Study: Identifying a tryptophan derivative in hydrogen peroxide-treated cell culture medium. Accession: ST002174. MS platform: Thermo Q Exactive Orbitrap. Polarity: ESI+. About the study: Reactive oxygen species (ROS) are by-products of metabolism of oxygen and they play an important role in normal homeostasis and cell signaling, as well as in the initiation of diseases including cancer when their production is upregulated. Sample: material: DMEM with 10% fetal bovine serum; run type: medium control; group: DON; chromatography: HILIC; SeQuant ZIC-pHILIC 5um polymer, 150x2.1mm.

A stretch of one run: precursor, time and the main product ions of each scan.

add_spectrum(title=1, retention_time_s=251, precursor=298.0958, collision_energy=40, mz_values=np.array([136.062,154.178,186.942,213.805,217.223,298.094]), intensity_values=np.array([82,15,18,14,100,19]))

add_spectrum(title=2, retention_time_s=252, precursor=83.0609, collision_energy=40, mz_values=np.array([53.781]), intensity_values=np.array([100]))

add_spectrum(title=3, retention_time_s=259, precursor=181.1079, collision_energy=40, mz_values=np.array([81.045,133.844,157.085,181.108]), intensity_values=np.array([41,26,29,100]))

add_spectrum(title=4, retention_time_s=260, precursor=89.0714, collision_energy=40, mz_values=np.array([67.031,72.045,89.072]), intensity_values=np.array([2,100,12]))

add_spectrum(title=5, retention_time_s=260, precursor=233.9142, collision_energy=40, mz_values=np.array([62.930,99.932,112.073,133.843,144.993,157.018,187.882,210.899]), intensity_values=np.array([14,7,29,9,100,8,23,45]))

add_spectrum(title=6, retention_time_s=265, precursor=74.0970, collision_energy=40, mz_values=np.array([69.514,74.097]), intensity_values=np.array([2,100]))

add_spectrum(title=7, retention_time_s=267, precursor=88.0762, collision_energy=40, mz_values=np.array([68.746,70.066,77.387,88.076]), intensity_values=np.array([3,37,4,100]))

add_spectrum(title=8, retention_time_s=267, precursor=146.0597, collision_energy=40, mz_values=np.array([53.221,68.299,69.591,75.431,78.709,88.422,98.260,120.058,146.060]), intensity_values=np.array([5,4,5,4,5,5,6,7,100]))

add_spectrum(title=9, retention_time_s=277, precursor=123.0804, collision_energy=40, mz_values=np.array([61.893,77.934,80.050,96.045]), intensity_values=np.array([9,10,100,20]))

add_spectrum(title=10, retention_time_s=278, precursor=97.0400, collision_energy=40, mz_values=np.array([51.800,62.660,69.045,92.383,97.040]), intensity_values=np.array([5,5,55,5,100]))

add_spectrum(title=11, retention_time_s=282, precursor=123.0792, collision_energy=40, mz_values=np.array([60.088,78.035,80.050,96.045]), intensity_values=np.array([5,9,100,26]))

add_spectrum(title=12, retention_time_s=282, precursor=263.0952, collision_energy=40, mz_values=np.array([57.941,217.887,217.914,226.187,263.095]), intensity_values=np.array([18,59,57,18,100]))

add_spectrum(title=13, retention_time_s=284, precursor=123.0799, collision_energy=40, mz_values=np.array([62.659,80.050,96.045,103.514]), intensity_values=np.array([11,100,18,11]))

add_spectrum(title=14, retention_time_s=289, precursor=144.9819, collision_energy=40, mz_values=np.array([62.930,64.185,74.360,81.352,85.042,118.193,121.967]), intensity_values=np.array([64,17,14,19,18,16,100]))

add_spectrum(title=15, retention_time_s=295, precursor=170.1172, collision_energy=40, mz_values=np.array([52.334,53.401,60.471,88.358,96.885,100.533,113.526]), intensity_values=np.array([73,74,71,74,73,100,80]))

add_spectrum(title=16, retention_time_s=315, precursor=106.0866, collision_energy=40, mz_values=np.array([51.291,64.640,70.066,80.348,106.087]), intensity_values=np.array([95,80,100,88,83]))

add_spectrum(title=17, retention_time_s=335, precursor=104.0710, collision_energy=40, mz_values=np.array([62.638,79.766]), intensity_values=np.array([100,86]))

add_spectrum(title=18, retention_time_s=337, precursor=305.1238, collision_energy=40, mz_values=np.array([112.087,157.079,217.100,217.126,255.002,305.123]), intensity_values=np.array([47,18,68,58,17,100]))

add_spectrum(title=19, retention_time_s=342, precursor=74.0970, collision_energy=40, mz_values=np.array([62.659,63.544,74.097]), intensity_values=np.array([3,3,100]))

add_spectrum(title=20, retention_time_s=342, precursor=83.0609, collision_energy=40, mz_values=np.array([68.997]), intensity_values=np.array([100]))

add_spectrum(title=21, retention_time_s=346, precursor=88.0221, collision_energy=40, mz_values=np.array([54.913,58.996,61.011,88.022]), intensity_values=np.array([5,46,17,100]))

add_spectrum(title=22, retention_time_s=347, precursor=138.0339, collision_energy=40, mz_values=np.array([61.003,90.001,91.026,108.011,138.034]), intensity_values=np.array([11,5,100,3,21]))

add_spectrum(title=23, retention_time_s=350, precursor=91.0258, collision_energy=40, mz_values=np.array([61.002,61.856,82.133,91.026]), intensity_values=np.array([63,23,23,100]))

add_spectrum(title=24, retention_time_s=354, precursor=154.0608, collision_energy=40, mz_values=np.array([64.176,69.812,85.367,154.061]), intensity_values=np.array([8,10,9,100]))

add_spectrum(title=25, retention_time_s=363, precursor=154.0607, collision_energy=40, mz_values=np.array([57.459,90.689]), intensity_values=np.array([100,83]))

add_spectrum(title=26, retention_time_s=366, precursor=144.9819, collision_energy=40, mz_values=np.array([53.476,62.930,85.903,121.966,124.372]), intensity_values=np.array([20,45,24,100,23]))

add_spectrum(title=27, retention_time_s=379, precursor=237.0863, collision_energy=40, mz_values=np.array([114.057,146.060,186.936,219.076]), intensity_values=np.array([31,37,40,100]))

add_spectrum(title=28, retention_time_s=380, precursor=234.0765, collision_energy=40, mz_values=np.array([64.033,112.073,115.091,133.842,144.993,165.810,186.939,196.237,234.077]), intensity_values=np.array([47,45,37,49,82,36,40,45,100]))

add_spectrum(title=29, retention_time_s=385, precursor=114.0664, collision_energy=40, mz_values=np.array([50.216,51.473,114.066]), intensity_values=np.array([15,17,100]))

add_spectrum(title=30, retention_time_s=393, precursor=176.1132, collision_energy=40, mz_values=np.array([57.376,62.784,64.533,83.470,111.081,117.561,129.105]), intensity_values=np.array([6,5,5,4,15,4,100]))

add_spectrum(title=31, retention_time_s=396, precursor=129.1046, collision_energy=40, mz_values=np.array([53.961,57.053,98.078,100.094,101.069,111.081,129.105]), intensity_values=np.array([2,3,7,6,5,42,100]))

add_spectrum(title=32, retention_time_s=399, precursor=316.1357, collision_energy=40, mz_values=np.array([118.841,129.940,143.031,174.826,196.094,216.941,226.207,244.225,284.135,316.137]), intensity_values=np.array([12,10,26,12,100,61,13,12,12,69]))

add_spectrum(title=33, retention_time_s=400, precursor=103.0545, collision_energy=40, mz_values=np.array([53.039,77.039,95.049,103.055]), intensity_values=np.array([11,7,42,100]))

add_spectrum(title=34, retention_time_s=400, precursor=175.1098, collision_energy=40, mz_values=np.array([60.429,68.769,70.473,78.109,114.251,122.629,128.101]), intensity_values=np.array([14,13,12,14,14,15,100]))

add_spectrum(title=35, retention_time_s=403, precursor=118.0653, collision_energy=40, mz_values=np.array([51.290,55.192,56.548,62.635,78.267,93.436,100.476]), intensity_values=np.array([58,79,77,87,100,78,64]))

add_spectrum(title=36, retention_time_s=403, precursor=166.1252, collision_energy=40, mz_values=np.array([85.933,103.055,120.081,133.840]), intensity_values=np.array([7,14,100,9]))

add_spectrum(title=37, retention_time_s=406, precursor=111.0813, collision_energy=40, mz_values=np.array([55.037,57.023,57.053,82.053,83.060,101.070,111.081]), intensity_values=np.array([8,5,18,6,10,43,100]))

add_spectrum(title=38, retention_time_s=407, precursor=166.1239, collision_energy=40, mz_values=np.array([80.911,103.055,120.081,131.075]), intensity_values=np.array([8,21,100,6]))

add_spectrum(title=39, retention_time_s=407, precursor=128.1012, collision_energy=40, mz_values=np.array([75.900,97.075,110.078,121.892,128.101]), intensity_values=np.array([6,9,38,5,100]))

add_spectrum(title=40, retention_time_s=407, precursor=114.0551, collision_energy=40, mz_values=np.array([68.050,85.075,95.114]), intensity_values=np.array([100,44,22]))

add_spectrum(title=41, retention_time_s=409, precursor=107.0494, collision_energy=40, mz_values=np.array([71.078,79.055,95.050,107.050]), intensity_values=np.array([6,100,10,6]))

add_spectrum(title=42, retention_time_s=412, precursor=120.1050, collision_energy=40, mz_values=np.array([65.882,67.042,81.902,103.055]), intensity_values=np.array([27,26,26,100]))

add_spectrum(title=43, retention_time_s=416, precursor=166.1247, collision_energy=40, mz_values=np.array([52.884,57.231,89.492,103.054,120.081,130.544]), intensity_values=np.array([8,8,9,11,100,10]))

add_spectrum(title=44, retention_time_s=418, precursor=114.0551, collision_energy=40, mz_values=np.array([59.508,62.658,69.047,70.066,88.356,100.529]), intensity_values=np.array([11,9,100,97,10,10]))

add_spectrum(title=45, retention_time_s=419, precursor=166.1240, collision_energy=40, mz_values=np.array([83.010,92.126,103.055,120.081]), intensity_values=np.array([8,8,11,100]))

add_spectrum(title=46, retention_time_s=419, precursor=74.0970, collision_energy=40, mz_values=np.array([73.462,74.097]), intensity_values=np.array([2,100]))

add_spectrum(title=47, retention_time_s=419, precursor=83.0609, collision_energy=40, mz_values=np.array([56.984,59.337]), intensity_values=np.array([100,84]))

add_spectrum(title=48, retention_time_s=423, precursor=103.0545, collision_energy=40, mz_values=np.array([64.120,68.664,72.185,79.246]), intensity_values=np.array([85,100,85,87]))

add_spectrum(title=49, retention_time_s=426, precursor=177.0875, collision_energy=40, mz_values=np.array([62.933,102.072,132.095,133.845]), intensity_values=np.array([16,38,100,19]))

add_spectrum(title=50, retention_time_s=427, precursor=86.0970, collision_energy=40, mz_values=np.array([59.862]), intensity_values=np.array([100]))

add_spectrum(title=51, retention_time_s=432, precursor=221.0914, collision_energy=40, mz_values=np.array([60.015,76.092,122.090,175.086,217.124,219.011,219.036]), intensity_values=np.array([36,36,36,80,43,78,100]))

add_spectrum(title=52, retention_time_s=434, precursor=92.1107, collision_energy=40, mz_values=np.array([56.013,59.549,92.111]), intensity_values=np.array([32,16,100]))

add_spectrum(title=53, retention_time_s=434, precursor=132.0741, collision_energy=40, mz_values=np.array([86.097]), intensity_values=np.array([100]))

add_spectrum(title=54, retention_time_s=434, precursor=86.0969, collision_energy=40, mz_values=np.array([50.819,51.053,51.290,51.433,54.755,69.660,69.815]), intensity_values=np.array([66,58,100,71,66,63,68]))

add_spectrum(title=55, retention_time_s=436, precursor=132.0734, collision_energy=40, mz_values=np.array([86.097]), intensity_values=np.array([100]))

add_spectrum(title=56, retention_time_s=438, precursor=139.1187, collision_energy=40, mz_values=np.array([56.550,92.111]), intensity_values=np.array([7,100]))

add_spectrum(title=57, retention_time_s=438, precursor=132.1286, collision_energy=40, mz_values=np.array([86.097]), intensity_values=np.array([100]))

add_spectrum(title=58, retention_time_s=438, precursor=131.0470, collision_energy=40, mz_values=np.array([57.047,60.908,80.977,85.042,131.047]), intensity_values=np.array([9,3,3,100,10]))

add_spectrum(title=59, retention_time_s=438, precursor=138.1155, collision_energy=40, mz_values=np.array([91.108,91.114,92.111,113.097]), intensity_values=np.array([100,16,10,6]))

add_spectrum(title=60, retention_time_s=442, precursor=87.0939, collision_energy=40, mz_values=np.array([54.123,73.956,75.802,78.266,82.601,87.094]), intensity_values=np.array([63,55,57,71,57,100]))

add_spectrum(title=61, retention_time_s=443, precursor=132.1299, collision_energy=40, mz_values=np.array([69.814,86.097]), intensity_values=np.array([2,100]))

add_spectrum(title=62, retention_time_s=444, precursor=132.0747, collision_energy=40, mz_values=np.array([81.094,86.097]), intensity_values=np.array([3,100]))

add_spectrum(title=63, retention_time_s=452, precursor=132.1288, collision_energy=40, mz_values=np.array([69.071,86.097,115.406]), intensity_values=np.array([4,100,2]))

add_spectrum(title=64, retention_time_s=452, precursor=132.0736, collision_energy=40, mz_values=np.array([69.071,86.097]), intensity_values=np.array([4,100]))

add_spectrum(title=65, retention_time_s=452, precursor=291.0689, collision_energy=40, mz_values=np.array([65.941,65.975,156.029,159.027,186.932,223.898,226.195,291.070]), intensity_values=np.array([9,10,12,100,10,21,12,23]))

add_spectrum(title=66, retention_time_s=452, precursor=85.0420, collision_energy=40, mz_values=np.array([51.951,52.246,57.047,83.320,85.042]), intensity_values=np.array([22,22,59,21,100]))

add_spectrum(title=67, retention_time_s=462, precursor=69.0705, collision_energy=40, mz_values=np.array([53.003,69.071]), intensity_values=np.array([100,74]))

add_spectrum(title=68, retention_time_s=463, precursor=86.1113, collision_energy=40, mz_values=np.array([56.050,57.058,57.897,58.066,69.071,69.972,84.089]), intensity_values=np.array([9,36,4,9,100,4,5]))

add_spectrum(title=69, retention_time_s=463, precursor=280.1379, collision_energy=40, mz_values=np.array([72.058,133.842,226.103,262.128]), intensity_values=np.array([51,60,51,100]))

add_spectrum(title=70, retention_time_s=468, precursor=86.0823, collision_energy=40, mz_values=np.array([53.003,56.050,57.058,58.066,67.055,69.071,71.074]), intensity_values=np.array([3,11,33,9,3,100,2]))

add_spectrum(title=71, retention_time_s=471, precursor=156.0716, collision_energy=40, mz_values=np.array([58.066,60.057,63.018,77.028,78.068,89.042,91.040,107.066,109.064,110.072,138.048,156.072]), intensity_values=np.array([4,100,61,4,4,3,6,21,85,3,60,15]))

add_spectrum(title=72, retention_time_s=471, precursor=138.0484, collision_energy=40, mz_values=np.array([57.053,61.002,63.018,73.084,74.087,74.985,76.997,78.037,89.025,89.043,91.040,91.107,91.114,92.111,108.010,138.048]), intensity_values=np.array([5,7,54,18,7,3,4,5,6,8,67,100,35,16,4,32]))

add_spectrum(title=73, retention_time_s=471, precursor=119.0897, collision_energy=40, mz_values=np.array([58.066,59.069,59.074,60.071,60.077,119.090]), intensity_values=np.array([10,18,8,5,16,100]))

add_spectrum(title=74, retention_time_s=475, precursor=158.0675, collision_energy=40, mz_values=np.array([58.066,60.057,65.014,111.059,140.044]), intensity_values=np.array([96,100,56,98,48]))
